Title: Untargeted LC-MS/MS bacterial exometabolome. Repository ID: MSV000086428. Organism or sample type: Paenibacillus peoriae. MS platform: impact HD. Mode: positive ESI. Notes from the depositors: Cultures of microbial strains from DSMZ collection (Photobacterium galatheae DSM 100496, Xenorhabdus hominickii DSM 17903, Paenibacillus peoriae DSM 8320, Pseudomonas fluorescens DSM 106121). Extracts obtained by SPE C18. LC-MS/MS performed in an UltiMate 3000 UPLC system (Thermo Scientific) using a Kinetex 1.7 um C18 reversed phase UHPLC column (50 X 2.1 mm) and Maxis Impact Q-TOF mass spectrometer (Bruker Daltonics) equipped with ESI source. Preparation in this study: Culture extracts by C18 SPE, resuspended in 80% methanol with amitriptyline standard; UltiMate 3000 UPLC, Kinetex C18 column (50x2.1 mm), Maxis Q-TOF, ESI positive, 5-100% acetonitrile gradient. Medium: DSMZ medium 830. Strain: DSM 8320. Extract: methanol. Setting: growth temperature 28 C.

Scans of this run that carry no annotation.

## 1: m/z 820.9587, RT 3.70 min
360.180 = 10000
707.395 = 3044
361.184 = 2820
263.121 = 2727
707.898 = 2294
200.111 = 1359
708.399 = 1087
228.114 = 903
459.250 = 713
120.041 = 501
325.169 = 473
409.241 = 427
708.890 = 427
820.961 = 385
817.913 = 346
308.179 = 335
326.194 = 332
818.408 = 332
211.117 = 314
819.456 = 300
183.138 = 286
169.103 = 254
673.344 = 247
129.064 = 244
278.114 = 244
279.146 = 244
271.073 = 240
555.383 = 240

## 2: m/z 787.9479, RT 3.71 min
215.114 = 10000
187.115 = 9888
310.198 = 5264
116.030 = 4768
197.102 = 4639
86.049 = 4614
229.131 = 3843
211.119 = 2854
326.194 = 2166
787.951 = 1676
429.260 = 1646
183.120 = 1628
330.151 = 1565
216.117 = 1394
142.086 = 1346
327.195 = 1293
544.294 = 1146
730.416 = 1105
311.201 = 1082
411.252 = 1077
708.330 = 1070
607.316 = 1056
328.214 = 997
439.285 = 997
431.206 = 959
316.171 = 942
212.122 = 901
730.917 = 887
251.129 = 871
576.352 = 804
478.275 = 774
110.029 = 769
461.283 = 710
625.346 = 703
680.874 = 688
526.285 = 682

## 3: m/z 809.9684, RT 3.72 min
360.181 = 10000
361.183 = 2041
263.120 = 1865
638.353 = 718
197.105 = 558
245.090 = 522
807.421 = 522
120.042 = 497
229.128 = 436
807.928 = 430
806.936 = 420
183.119 = 347
169.101 = 344
639.341 = 319
460.259 = 298
439.291 = 294
308.185 = 285
327.140 = 267
264.121 = 242
467.254 = 242
746.423 = 242
459.252 = 236
226.133 = 233
581.269 = 233
129.067 = 227
520.316 = 221
200.117 = 215
229.076 = 215
607.288 = 212
808.425 = 212
228.104 = 209
612.286 = 206
160.060 = 202

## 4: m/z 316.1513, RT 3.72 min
123.052 = 10000
149.025 = 7534
289.137 = 6167
96.036 = 3914
104.991 = 3376
192.073 = 1190
152.974 = 1101
290.142 = 1085
194.973 = 1053
116.946 = 1047
150.028 = 936
129.063 = 827
98.931 = 786
110.031 = 757
124.056 = 754
146.062 = 623
134.959 = 554
292.972 = 449
212.987 = 375
147.064 = 366
176.962 = 366
196.974 = 350
84.033 = 341
197.946 = 337
274.961 = 334
120.043 = 324
255.070 = 321
79.007 = 309
144.046 = 274
250.953 = 255
97.040 = 239
141.067 = 229
130.012 = 223
213.063 = 223

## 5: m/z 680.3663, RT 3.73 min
229.131 = 10000
325.140 = 9565
360.181 = 5923
353.138 = 5229
365.123 = 3201
263.119 = 2908
326.139 = 2883
162.060 = 2771
354.138 = 1971
230.137 = 1790
337.091 = 1626
452.214 = 1497
86.048 = 1288
197.137 = 1061
453.213 = 1022
572.305 = 905
171.043 = 846
223.131 = 742
328.208 = 742
366.127 = 742
680.370 = 709
345.155 = 644
110.030 = 605
211.079 = 598
225.137 = 598
303.155 = 592
361.184 = 566
136.038 = 559
219.091 = 553
86.014 = 540
120.041 = 540
129.062 = 514
301.138 = 508
70.012 = 501
622.034 = 501
536.243 = 494

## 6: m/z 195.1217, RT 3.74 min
111.050 = 10000
153.069 = 1859
195.122 = 1854
96.023 = 1259
95.015 = 1103
68.993 = 1078
150.935 = 821
135.055 = 571
132.922 = 451
138.030 = 347
177.109 = 293
112.054 = 280
137.035 = 264
125.070 = 239
90.901 = 218
154.072 = 212
165.071 = 191
161.073 = 182
108.918 = 166
97.026 = 144
142.921 = 138
70.907 = 129
98.932 = 126
72.885 = 117
168.949 = 114
162.082 = 113
134.958 = 106
93.000 = 103

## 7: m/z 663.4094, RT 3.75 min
229.131 = 10000
322.163 = 2761
183.121 = 2583
230.132 = 1377
324.213 = 721
323.165 = 681
70.014 = 677
211.122 = 659
439.284 = 659
129.064 = 638
239.116 = 627
136.039 = 602
407.258 = 602
213.134 = 594
120.040 = 569
86.050 = 493
337.090 = 475
440.284 = 399
184.132 = 395
188.119 = 330
116.028 = 315
251.078 = 315
257.020 = 315
338.096 = 315
436.250 = 312
633.345 = 304
175.063 = 301
279.115 = 293
661.299 = 290
349.187 = 286
622.027 = 286
343.226 = 279
152.075 = 275
287.140 = 268
159.058 = 261
233.071 = 254

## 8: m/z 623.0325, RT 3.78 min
623.032 = 10000
540.003 = 7651
477.983 = 3065
558.014 = 2769
475.988 = 1688
393.960 = 1520
455.980 = 1508
415.964 = 1133
230.090 = 1127
413.969 = 1030
331.939 = 877
541.006 = 840
351.948 = 538
211.155 = 511
289.925 = 458
457.977 = 397
478.982 = 376
353.943 = 372
291.921 = 364

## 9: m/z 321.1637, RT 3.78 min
321.163 = 10000
178.090 = 6543
233.104 = 6392
252.099 = 3223
224.102 = 2576
110.029 = 2467
303.151 = 1471
156.105 = 1324
234.090 = 1261
120.041 = 755
157.107 = 696
104.950 = 652
84.033 = 588
129.065 = 564
86.048 = 549
293.165 = 549
251.123 = 525
179.089 = 476
276.165 = 451
130.028 = 432
176.091 = 417
70.015 = 412
319.139 = 397
196.106 = 358
96.033 = 353
112.041 = 353
138.032 = 348
164.069 = 324
178.054 = 324

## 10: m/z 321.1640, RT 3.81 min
321.165 = 10000
178.090 = 5479
233.105 = 3069
303.152 = 2827
156.106 = 2062
252.102 = 1454
110.030 = 1372
120.041 = 1035
224.098 = 1008
179.092 = 852
206.019 = 764
234.088 = 710
157.105 = 609
84.035 = 595
293.163 = 548
104.991 = 541
176.086 = 514
132.007 = 507

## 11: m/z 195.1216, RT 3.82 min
111.050 = 10000
150.935 = 3838
195.122 = 2993
138.030 = 1927
153.068 = 1831
132.921 = 1735
96.024 = 1383
95.016 = 1361
68.993 = 969
168.949 = 867
70.014 = 850
142.919 = 754
98.931 = 714
137.036 = 646
155.942 = 595
130.923 = 516
135.006 = 403
165.067 = 397
72.884 = 380
112.057 = 380
181.090 = 380

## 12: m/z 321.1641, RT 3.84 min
321.165 = 10000
224.103 = 4814
252.099 = 3711
178.091 = 3591
233.102 = 3560
129.065 = 1746
110.029 = 1670
234.088 = 1414
303.152 = 1172
84.034 = 1088
235.093 = 718
157.073 = 681
116.945 = 650
127.045 = 650
107.007 = 635
123.075 = 620
178.055 = 605
227.028 = 605
251.119 = 597
293.161 = 552
114.011 = 544
218.090 = 514
155.054 = 506
201.940 = 499

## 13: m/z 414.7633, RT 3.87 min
277.146 = 10000
249.151 = 8887
229.132 = 8613
234.102 = 6772
390.239 = 4792
250.153 = 1875
278.150 = 1721
110.028 = 1600
70.013 = 1547
112.070 = 1355
230.137 = 1234
376.185 = 1014
86.049 = 844
391.247 = 731
136.045 = 590
183.119 = 553
235.103 = 549
362.240 = 536
211.117 = 532
287.169 = 441
261.106 = 403
223.132 = 391
244.133 = 391
377.191 = 382
178.106 = 370
292.971 = 362
190.104 = 353
219.138 = 353
231.138 = 353
201.026 = 345
344.230 = 345
156.108 = 337
221.152 = 337
356.966 = 337
212.101 = 324
164.053 = 320

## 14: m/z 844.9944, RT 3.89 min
229.130 = 10000
187.114 = 1877
310.199 = 1205
215.114 = 944
86.049 = 840
230.135 = 684
70.013 = 641
330.158 = 553
197.103 = 511
461.289 = 464
737.424 = 454
337.086 = 443
439.283 = 438
844.992 = 438
312.151 = 423
391.162 = 412
316.168 = 407
552.381 = 407
625.362 = 402
198.056 = 391
429.272 = 386
328.212 = 365
690.451 = 360
244.106 = 349
360.185 = 344
688.408 = 344

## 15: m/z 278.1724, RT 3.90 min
191.057 = 10000
233.110 = 8960
117.029 = 7139
218.085 = 6978
105.027 = 5537
91.008 = 5039
205.075 = 4971
278.172 = 4785
179.055 = 3699
155.052 = 3674
204.066 = 2725
203.059 = 2520
178.048 = 2405
192.063 = 2358
129.032 = 2274
234.113 = 1626
193.071 = 1390
219.088 = 1305
217.074 = 1147
115.013 = 1130
141.034 = 952
206.079 = 859
118.034 = 667
156.054 = 631
98.931 = 624
207.089 = 545
231.095 = 528
116.946 = 524
103.011 = 479
106.031 = 424
130.033 = 386
190.051 = 365
84.033 = 364
110.029 = 335
180.059 = 334
153.036 = 320

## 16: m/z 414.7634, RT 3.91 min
249.150 = 10000
277.147 = 8184
234.100 = 7690
229.132 = 5845
390.241 = 4258
70.014 = 2145
250.147 = 1498
391.244 = 1329
278.146 = 1078
230.137 = 1056
235.105 = 872
110.029 = 861
376.190 = 827
261.113 = 721
136.053 = 643
337.093 = 615
86.050 = 603
211.113 = 603
116.028 = 598
276.923 = 598
413.254 = 536
112.070 = 519
225.173 = 503
292.968 = 492
169.105 = 486
301.188 = 480
178.106 = 469
214.998 = 469
210.043 = 441
287.143 = 419
123.004 = 402
156.043 = 402
173.096 = 391
331.162 = 380
221.096 = 374
261.153 = 374

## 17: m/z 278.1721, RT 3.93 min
191.058 = 10000
233.110 = 8545
218.084 = 7422
117.030 = 7261
105.027 = 6187
205.075 = 5723
91.008 = 5020
155.052 = 4644
278.173 = 4351
204.067 = 3599
179.055 = 3499
192.063 = 2937
178.048 = 2820
203.059 = 2769
129.032 = 2471
234.113 = 1650
193.073 = 1558
219.088 = 1279
141.034 = 1138
217.076 = 1125
115.014 = 1107
206.079 = 774
118.033 = 764
84.033 = 750
106.031 = 674
231.094 = 626
180.060 = 526
190.049 = 487
156.056 = 484
207.089 = 454
153.036 = 450
103.011 = 437
92.012 = 407
216.067 = 343
128.024 = 341
142.040 = 295

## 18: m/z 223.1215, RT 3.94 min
195.087 = 10000
124.997 = 2935
121.002 = 1986
139.016 = 1804
160.968 = 1333
177.074 = 1194
135.018 = 1081
151.022 = 1081
98.930 = 873
153.036 = 767
122.980 = 629
137.934 = 584
116.951 = 559
101.906 = 528
141.046 = 446
177.013 = 446
126.945 = 428
138.952 = 415

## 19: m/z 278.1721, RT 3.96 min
191.057 = 10000
233.110 = 7412
117.029 = 6699
105.027 = 6353
218.084 = 6333
205.075 = 5708
91.008 = 4475
155.052 = 3982
179.055 = 3938
204.067 = 3391
278.172 = 3347
203.059 = 3035
178.048 = 2825
192.064 = 2568
129.032 = 2477
234.114 = 1547
115.014 = 1385
193.073 = 1256
219.087 = 1255
217.078 = 977
141.033 = 865
206.079 = 792
231.093 = 742
84.033 = 645
118.032 = 586
103.011 = 556
156.057 = 485
180.059 = 471
106.031 = 471
190.050 = 418
207.091 = 348
92.011 = 345
154.043 = 327
98.931 = 325
153.036 = 317
194.972 = 314

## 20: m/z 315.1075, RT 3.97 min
149.024 = 10000
104.990 = 2988
98.931 = 1689
194.972 = 1294
212.986 = 1186
150.028 = 914
110.031 = 707
134.960 = 696
116.946 = 677
84.031 = 598
197.948 = 504
86.049 = 479
176.965 = 435
292.975 = 430
113.031 = 420
139.051 = 405
129.065 = 400
164.098 = 400
181.097 = 395
295.143 = 381
112.037 = 375
107.002 = 356
136.943 = 351
191.085 = 336
113.021 = 326

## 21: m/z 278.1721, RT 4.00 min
191.058 = 10000
218.083 = 8159
233.110 = 7603
117.030 = 7446
105.027 = 6362
205.075 = 5356
155.052 = 4343
91.008 = 4304
179.055 = 3945
204.066 = 3743
203.058 = 3296
278.171 = 3259
178.048 = 3018
192.064 = 2847
129.033 = 2544
193.072 = 2177
234.113 = 1785
219.087 = 1432
217.076 = 1318
141.033 = 1178
206.078 = 1117
115.013 = 961
98.930 = 882
156.055 = 597
84.033 = 578
92.012 = 540
190.049 = 531
180.055 = 520
231.094 = 465
194.974 = 454
130.034 = 448
116.945 = 447
103.011 = 445
207.089 = 444
153.037 = 406
134.959 = 401

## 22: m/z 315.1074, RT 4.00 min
149.025 = 10000
104.990 = 3347
98.931 = 1421
150.028 = 1210
194.973 = 1129
110.030 = 1000
176.958 = 985
134.960 = 569
292.969 = 564
179.015 = 550
116.944 = 516
105.996 = 473
152.977 = 454
164.101 = 416
109.019 = 406
93.025 = 373
150.078 = 373
188.947 = 344
179.935 = 340
181.008 = 325

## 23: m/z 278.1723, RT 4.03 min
191.057 = 10000
233.110 = 8501
117.029 = 7378
105.027 = 6450
218.084 = 6104
91.008 = 5630
205.074 = 4958
155.052 = 4358
278.173 = 3755
178.047 = 3472
179.056 = 3313
192.065 = 2913
203.059 = 2896
204.066 = 2854
129.032 = 2222
115.013 = 1654
193.073 = 1628
234.111 = 1582
116.946 = 1111
219.087 = 1074
98.930 = 1060
217.078 = 1000
141.034 = 984
206.079 = 792
84.034 = 607
134.959 = 576
180.058 = 531
118.031 = 518
190.050 = 474
231.094 = 471
103.010 = 465
92.012 = 462
170.031 = 442
106.030 = 414
156.055 = 410
155.030 = 402

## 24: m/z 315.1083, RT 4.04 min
149.025 = 10000
104.991 = 3989
98.932 = 1672
194.974 = 1552
150.028 = 1389
116.945 = 907
212.986 = 907
95.004 = 786
134.957 = 730
176.962 = 710
110.028 = 669
274.960 = 608
152.973 = 573
170.121 = 502
252.947 = 502
178.995 = 416
229.095 = 385
231.117 = 375
172.921 = 345
292.978 = 345
119.043 = 334
136.026 = 334

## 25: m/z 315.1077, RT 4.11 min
149.025 = 10000
170.123 = 4070
104.991 = 4006
156.106 = 2778
98.931 = 1631
176.960 = 1223
116.945 = 1096
150.029 = 1085
157.106 = 660
134.958 = 609
153.092 = 609
184.103 = 597
95.043 = 562
105.995 = 511
171.125 = 459
123.078 = 436
136.938 = 419
152.108 = 419
194.972 = 408
141.094 = 396
232.937 = 385
256.244 = 379

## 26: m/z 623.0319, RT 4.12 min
623.032 = 10000
540.003 = 8423
477.984 = 3144
558.013 = 3000
393.959 = 1965
475.986 = 1746
455.980 = 1523
415.964 = 1277
541.007 = 1048
413.968 = 958
331.938 = 751
351.946 = 622
289.925 = 451
457.975 = 436
395.956 = 388

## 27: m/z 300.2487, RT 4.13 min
300.249 = 10000
240.212 = 1985
258.225 = 1144
223.179 = 1031
98.934 = 981
176.989 = 734
197.948 = 706
135.079 = 692
181.054 = 692
155.945 = 586
84.034 = 579
110.028 = 579
265.208 = 572
200.936 = 544
255.112 = 544
119.047 = 494

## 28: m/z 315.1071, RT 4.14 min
149.026 = 10000
170.122 = 3281
104.991 = 1877
156.106 = 1514
176.959 = 924
212.988 = 890
98.931 = 808
84.033 = 668
134.959 = 643
150.027 = 638
116.946 = 614
274.953 = 551
81.021 = 547
157.114 = 503
292.970 = 460
129.067 = 411
171.127 = 392
194.972 = 387
93.024 = 368
116.030 = 353
211.902 = 348
271.106 = 348
151.081 = 344
200.141 = 344
153.112 = 334
225.082 = 334
169.110 = 324
235.007 = 319

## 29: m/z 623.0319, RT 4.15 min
623.031 = 10000
540.003 = 8481
477.983 = 3326
558.013 = 2971
475.989 = 2162
393.960 = 1967
415.964 = 1346
455.979 = 1328
413.968 = 1150
541.004 = 1083
331.940 = 830
289.926 = 707
351.947 = 688
457.976 = 514
559.016 = 408
353.942 = 387

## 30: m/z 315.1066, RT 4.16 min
149.025 = 10000
104.991 = 4036
156.105 = 2844
150.028 = 2020
194.972 = 1333
170.125 = 991
98.931 = 715
107.043 = 580
95.041 = 558
149.062 = 542
84.033 = 520
135.040 = 455
105.995 = 444
103.010 = 412
116.943 = 412
292.974 = 379

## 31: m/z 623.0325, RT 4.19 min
623.033 = 10000
540.003 = 7819
558.014 = 2984
477.984 = 2742
455.980 = 1552
393.961 = 1354
475.989 = 1206
415.964 = 1180
541.005 = 945
413.966 = 809
331.940 = 725
351.949 = 482
353.945 = 424

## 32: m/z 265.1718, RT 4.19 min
265.172 = 10000
195.122 = 8218
180.095 = 7158
179.089 = 6353
165.070 = 5728
181.104 = 4944
151.089 = 2805
166.077 = 1809
151.052 = 1803
152.097 = 1520
137.034 = 1194
237.173 = 1121
125.067 = 1066
196.126 = 946
123.053 = 898
222.113 = 787
250.145 = 616
98.052 = 537
165.108 = 531
168.106 = 511
136.076 = 476
164.069 = 427
166.114 = 422
194.113 = 410
109.033 = 403
138.044 = 385
137.071 = 383
152.058 = 354
167.121 = 340
124.060 = 303
182.110 = 295
191.088 = 292
154.091 = 261
111.051 = 242
97.042 = 229
153.069 = 220

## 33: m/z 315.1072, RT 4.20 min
149.026 = 10000
104.991 = 3489
156.105 = 1240
150.029 = 1119
194.974 = 865
116.947 = 861
212.983 = 593
98.932 = 491
110.032 = 468
170.126 = 410
152.977 = 401
233.115 = 401
105.993 = 384
176.953 = 343
112.043 = 339
95.003 = 334
292.968 = 330
84.035 = 317
120.039 = 303
163.115 = 299

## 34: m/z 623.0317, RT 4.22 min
623.032 = 10000
540.003 = 7439
477.984 = 2715
558.014 = 2452
475.990 = 1413
393.961 = 1293
455.982 = 1216
415.967 = 1103
413.968 = 928
541.005 = 869
351.947 = 688
331.940 = 586
269.919 = 426
353.944 = 397

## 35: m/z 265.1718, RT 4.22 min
265.172 = 10000
195.123 = 7168
179.088 = 5542
165.070 = 4668
181.104 = 4070
180.095 = 3286
152.098 = 1635
151.089 = 1387
166.078 = 1359
196.124 = 1190
222.112 = 980
137.035 = 934
123.050 = 924
125.068 = 906
166.114 = 897
151.054 = 873
167.121 = 840
165.105 = 836
98.053 = 793
136.078 = 658
153.068 = 588
168.106 = 574
182.110 = 532
104.949 = 486
98.938 = 439
139.050 = 411
191.087 = 374
250.143 = 374
137.068 = 350
70.013 = 331
152.057 = 327
176.066 = 327
111.049 = 322
84.034 = 317
149.034 = 317
164.102 = 313

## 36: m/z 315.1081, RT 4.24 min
149.025 = 10000
104.991 = 3616
98.931 = 1963
150.027 = 1918
194.972 = 1293
134.959 = 1188
116.945 = 947
176.956 = 880
84.034 = 872
156.104 = 812
274.961 = 752
292.971 = 707
152.975 = 639
91.006 = 534
156.043 = 526
196.978 = 519
110.028 = 504

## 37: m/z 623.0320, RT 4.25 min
623.033 = 10000
540.002 = 7604
477.983 = 3265
558.013 = 2357
393.961 = 1390
415.964 = 1281
475.986 = 1266
455.980 = 1262
413.968 = 998
541.006 = 643
331.940 = 605
351.949 = 546
457.978 = 439
353.942 = 411

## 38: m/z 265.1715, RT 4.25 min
265.172 = 10000
195.122 = 7759
179.088 = 5679
165.070 = 5234
181.103 = 5098
180.097 = 4773
166.077 = 2725
151.091 = 2277
152.097 = 1877
151.053 = 1754
125.068 = 1664
250.146 = 1527
123.052 = 1368
196.125 = 1334
137.033 = 1190
136.074 = 1004
222.115 = 928
194.114 = 722
164.074 = 715
137.072 = 667
111.049 = 646
237.177 = 612
133.063 = 571
223.123 = 564
165.105 = 529
120.042 = 495
154.089 = 468
104.950 = 461
153.101 = 454

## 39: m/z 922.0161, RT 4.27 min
922.018 = 10000
120.043 = 365
789.983 = 313

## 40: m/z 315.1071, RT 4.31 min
149.025 = 10000
104.991 = 4614
194.972 = 1570
98.932 = 1322
212.987 = 1147
116.946 = 1105
150.028 = 749
134.960 = 634
176.962 = 550
109.060 = 544
121.044 = 477
215.958 = 465
181.095 = 417
